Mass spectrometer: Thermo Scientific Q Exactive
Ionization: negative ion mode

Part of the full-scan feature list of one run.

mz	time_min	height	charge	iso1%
119.077	10.77	3.2e4	-	-
423.030	10.79	5.6e4	-	-
140.964	10.81	2.1e5	-	-
122.033	10.83	1.8e5	-	-
141.071	10.83	1.6e5	-	-
105.955	10.85	6.3e4	-	-
96.939	10.88	1.2e5	-	-
118.993	10.88	3.3e4	-	-
140.964	10.89	2.0e5	-	-
141.071	10.92	2.0e5	-	-
97.000	10.92	1.2e5	-	-
83.049	10.92	4.5e4	-	-
119.076	10.92	3.4e4	-	-
78.981	10.92	3.3e4	-	-
105.955	10.93	5.8e4	-	-
140.963	10.95	2.0e5	-	-
141.070	10.96	1.9e5	-	-
122.033	10.96	1.7e5	-	-
156.999	10.99	7.4e4	-	-
140.963	11.01	2.0e5	-	-
83.050	11.01	3.3e4	-	-
141.070	11.07	2.0e5	-	-
104.021	11.10	7.9e4	-	-
238.910	11.10	3.0e4	-	-
535.084	11.11	7.0e4	2	33
141.071	11.12	1.9e5	1	5
156.999	11.14	7.2e4	-	-
105.955	11.18	5.4e4	-	-
141.070	11.22	1.7e5	-	-
97.000	11.22	8.5e4	-	-
140.963	11.23	1.9e5	-	-
83.050	11.23	2.9e4	-	-
122.033	11.24	1.7e5	1	9
140.964	11.28	1.8e5	-	-
105.955	11.28	5.5e4	-	-
96.939	11.29	8.3e4	-	-
83.050	11.29	3.0e4	-	-
105.955	11.34	5.8e4	-	-
156.999	11.41	7.6e4	-	-
146.102	11.42	1.1e5	-	-
105.955	11.43	4.3e4	-	-
227.101	11.45	4.7e4	-	-
141.070	11.50	1.9e5	-	-
122.033	11.51	1.6e5	-	-
118.993	11.52	3.3e4	-	-
140.964	11.54	1.8e5	-	-
148.906	11.58	6.3e4	-	-
105.955	11.58	5.2e4	-	-
156.998	11.61	8.7e4	-	-
140.964	11.63	1.9e5	-	-
158.082	11.64	4.8e4	-	-
271.228	11.64	4.1e4	-	-
172.098	11.64	3.3e4	-	-
122.033	11.66	1.7e5	-	-
181.947	11.66	5.1e4	-	-
98.974	11.70	4.2e4	-	-
105.955	11.71	5.0e4	-	-
105.955	11.77	5.1e4	-	-
96.939	11.78	6.3e4	-	-
156.999	11.79	7.6e4	-	-
141.070	11.81	1.5e5	-	-
98.974	11.81	4.3e4	-	-
105.955	11.87	5.3e4	-	-
140.962	11.88	5.0e4	-	-
122.033	11.89	1.6e5	1	14
105.955	11.91	5.1e4	-	-
97.000	11.92	6.3e4	-	-
83.049	11.92	4.5e4	-	-
119.077	11.92	3.1e4	-	-
141.071	11.93	1.8e5	-	-
148.906	11.97	6.3e4	-	-
96.939	11.97	6.3e4	-	-
83.001	11.97	4.5e4	-	-
118.994	11.97	3.3e4	-	-
140.963	11.98	1.8e5	-	-
122.033	11.98	1.7e5	-	-
217.108	11.98	2.9e4	-	-
141.070	12.00	1.6e5	-	-
105.955	12.03	5.1e4	-	-
123.989	12.04	4.8e4	-	-
141.070	12.06	1.6e5	-	-
140.963	12.08	1.9e5	-	-
96.939	12.08	6.0e4	-	-
105.955	12.11	5.1e4	-	-
141.071	12.14	1.9e5	-	-
83.049	12.14	4.5e4	-	-
140.963	12.17	1.9e5	1	5
97.001	12.18	2.9e4	-	-
156.999	12.20	7.3e4	-	-
148.906	12.22	6.0e4	-	-
148.906	12.25	6.1e4	-	-
98.974	12.25	4.2e4	-	-
105.955	12.26	4.9e4	-	-
83.001	12.26	4.2e4	-	-
118.994	12.26	2.9e4	-	-
97.001	12.28	5.4e4	-	-
141.071	12.29	1.8e5	-	-
83.049	12.30	4.2e4	-	-
115.004	12.31	4.4e4	-	-
96.939	12.33	6.2e4	-	-
277.129	12.33	4.4e4	-	-
121.039	12.34	2.9e4	-	-
156.999	12.35	8.7e4	-	-
141.070	12.38	2.0e5	-	-
122.033	12.38	1.7e5	-	-
83.049	12.38	4.9e4	-	-
119.076	12.39	3.3e4	-	-
140.963	12.42	2.2e5	-	-
96.939	12.42	7.2e4	-	-
83.001	12.42	4.8e4	-	-
118.993	12.42	3.4e4	-	-
105.955	12.43	5.8e4	-	-
181.009	12.44	8.9e4	-	-
260.892	12.45	3.8e4	-	-
105.955	12.47	5.8e4	-	-
97.000	12.48	6.8e4	-	-
143.916	12.52	1.3e5	-	-
220.996	12.53	3.1e4	-	-
105.955	12.56	6.8e4	-	-
115.004	12.56	6.4e4	-	-
140.963	12.59	2.2e5	1	5
218.006	12.60	8.6e4	-	-
236.971	12.60	3.9e4	-	-
141.071	12.61	2.1e5	-	-
224.916	12.62	2.9e4	-	-
140.964	12.63	1.7e5	-	-
260.976	12.63	1.1e5	-	-
105.955	12.63	6.3e4	-	-
83.049	12.64	4.5e4	-	-
299.006	12.64	3.2e4	-	-
364.961	12.64	3.1e4	-	-
141.071	12.65	2.2e5	-	-
223.020	12.65	1.8e5	-	-
140.964	12.67	2.2e5	-	-
97.000	12.69	6.4e4	-	-
140.963	12.71	2.0e5	-	-
246.981	12.72	4.9e4	-	-
282.958	12.73	8.8e4	-	-
205.072	12.73	4.9e4	-	-
162.960	12.73	4.3e4	-	-
203.023	12.74	5.5e4	-	-
175.061	12.75	7.4e4	-	-
148.907	12.75	6.8e4	-	-
200.955	12.75	3.8e4	-	-
119.077	12.75	3.1e4	-	-
140.964	12.76	2.1e5	-	-
204.971	12.76	6.0e4	-	-
105.955	12.76	5.8e4	-	-
83.001	12.76	3.2e4	-	-
202.026	12.77	5.0e4	-	-
140.963	12.79	1.9e5	-	-
143.991	12.79	6.4e4	-	-
132.982	12.80	4.3e4	-	-
141.070	12.83	1.9e5	-	-
161.046	12.83	1.1e5	-	-
174.992	12.85	2.0e5	-	-
191.056	12.85	6.5e4	-	-
118.994	12.88	3.2e4	-	-
83.001	12.88	3.1e4	-	-
115.004	12.89	9.1e4	-	-
105.955	12.89	5.1e4	-	-
119.076	12.89	4.7e4	-	-
98.972	12.90	4.8e4	-	-
203.056	12.90	3.5e4	-	-
189.040	12.92	3.9e4	-	-
163.025	12.92	3.2e4	-	-
175.025	12.93	3.7e4	-	-
105.955	12.94	4.9e4	-	-
171.911	12.95	3.0e4	-	-
140.964	12.96	1.7e5	-	-
156.999	12.96	8.1e4	-	-
117.929	12.99	1.1e5	-	-
154.940	12.99	3.3e4	-	-
118.994	12.99	3.3e4	-	-
98.956	12.99	3.1e4	-	-
160.936	13.00	1.7e5	-	-
96.939	13.00	1.0e5	-	-
159.939	13.00	8.2e4	-	-
158.939	13.01	3.2e5	-	-
134.895	13.01	1.9e5	-	-
99.926	13.01	1.9e5	-	-
111.009	13.01	1.3e5	-	-
194.906	13.02	2.9e5	-	-
156.999	13.02	8.8e4	-	-
136.892	13.02	6.0e4	-	-
114.934	13.02	5.0e4	-	-
115.921	13.02	4.2e4	-	-
140.964	13.03	1.5e5	-	-
97.000	13.03	1.1e5	-	-
96.939	13.03	9.4e4	-	-
505.988	13.03	7.4e4	-	-
314.906	13.03	5.6e4	-	-
196.895	13.03	5.4e4	-	-
195.906	13.03	4.2e4	-	-
83.049	13.03	3.5e4	-	-
174.934	13.04	3.0e4	-	-
141.071	13.06	1.6e5	-	-
78.981	13.07	3.0e4	-	-
98.974	13.10	6.6e4	-	-
336.888	13.10	5.6e4	-	-
